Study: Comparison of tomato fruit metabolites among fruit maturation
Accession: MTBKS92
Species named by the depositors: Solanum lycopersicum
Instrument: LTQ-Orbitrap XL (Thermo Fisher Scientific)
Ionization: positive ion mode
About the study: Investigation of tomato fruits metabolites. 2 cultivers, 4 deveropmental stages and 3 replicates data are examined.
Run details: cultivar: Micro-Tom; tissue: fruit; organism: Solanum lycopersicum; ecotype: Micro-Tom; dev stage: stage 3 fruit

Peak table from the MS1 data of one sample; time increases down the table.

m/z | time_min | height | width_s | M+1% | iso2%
534.291 | 24.75 | 4.7e4 | 8 | - | -
525.246 | 24.75 | 4.5e4 | 9 | - | -
1032.637 | 24.75 | 4.5e4 | 8 | - | -
1198.602 | 24.75 | 4.3e4 | 12 | 109 | -
525.317 | 24.75 | 4.1e4 | 8 | - | -
527.763 | 24.77 | 3.1e5 | 14 | 50 | -
538.293 | 24.77 | 1.1e5 | 16 | 53 | -
288.698 | 24.77 | 1.1e5 | 12 | 50 | -
362.824 | 24.77 | 6.8e4 | 16 | 44 | -
1033.577 | 24.77 | 5.5e4 | 13 | - | -
551.754 | 24.77 | 4.9e4 | 10 | - | -
450.751 | 24.79 | 3.1e5 | 12 | 54 | -
539.301 | 24.79 | 2.8e5 | 10 | 53 | -
1033.039 | 24.79 | 2.7e5 | 9 | 31 | -
354.720 | 24.79 | 2.3e5 | 12 | 33 | -
259.081 | 24.79 | 2.1e5 | 12 | 12 | -
114.950 | 24.79 | 1.8e5 | 12 | - | -
577.408 | 24.79 | 1.4e5 | 5 | - | -
708.432 | 24.79 | 1.3e5 | 13 | 46 | -
543.228 | 24.79 | 1.3e5 | 13 | 103 | -
295.108 | 24.79 | 1.2e5 | 9 | - | -
295.096 | 24.79 | 9.8e4 | 6 | - | -
481.113 | 24.79 | 8.7e4 | 9 | 33 | -
144.098 | 24.79 | 7.2e4 | 13 | - | -
258.135 | 24.79 | 5.7e4 | 13 | - | -
235.184 | 24.79 | 4.7e4 | 33 | - | -
131.322 | 24.79 | 4.6e4 | 12 | - | -
327.328 | 24.79 | 4.0e4 | 17 | - | -
355.160 | 24.79 | 4.0e4 | 6 | - | -
474.182 | 24.79 | 3.8e4 | 9 | - | -
550.760 | 24.79 | 3.7e4 | 6 | - | -
577.911 | 24.79 | 3.5e4 | 10 | - | -
558.749 | 24.82 | 1.3e5 | 13 | 51 | -
538.754 | 24.82 | 1.1e5 | 14 | 71 | -
357.500 | 24.82 | 9.9e4 | 10 | 57 | -
327.117 | 24.82 | 5.4e4 | 8 | - | -
352.174 | 24.82 | 5.1e4 | 8 | - | -
528.751 | 24.82 | 4.7e4 | 9 | - | -
1050.549 | 24.82 | 4.0e4 | 13 | - | -
577.792 | 24.82 | 3.9e4 | 6 | - | -
